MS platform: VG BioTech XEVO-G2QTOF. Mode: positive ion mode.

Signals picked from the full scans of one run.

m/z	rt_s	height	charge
113.010	45	6.4e2	-
538.890	45	5.4e2	-
413.877	45	4.9e2	-
243.001	46	9.7e2	-
470.914	46	8.4e2	-
356.940	46	7.3e2	-
697.875	46	5.9e2	-
354.933	46	1.2e3	-
94.045	46	1.2e3	-
411.914	46	9.7e2	-
528.904	46	6.1e2	-
983.828	46	4.8e2	-
582.896	46	1.5e3	-
525.895	46	9.7e2	-
527.904	46	9.2e2	-
298.942	46	7.2e2	-
240.953	46	7.2e2	-
297.942	46	6.1e2	-
355.929	46	5.8e2	-
82.014	46	1.3e3	-
497.908	46	9.0e2	-
585.909	46	6.3e2	-
644.893	46	5.7e2	1
386.942	46	5.4e2	-
356.927	46	5.0e2	-
698.889	46	4.6e2	-
88.990	46	1.4e3	-
525.904	46	1.2e3	-
585.897	46	9.6e2	-
386.910	46	5.0e2	-
527.913	46	5.0e2	-
496.911	46	1.3e3	-
204.969	46	1.2e3	-
265.014	46	1.2e3	-
314.952	46	9.5e2	-
244.001	46	7.4e2	-
955.824	46	5.2e2	-
241.952	46	4.9e2	-
841.837	46	4.8e2	-
219.986	46	1.1e3	-
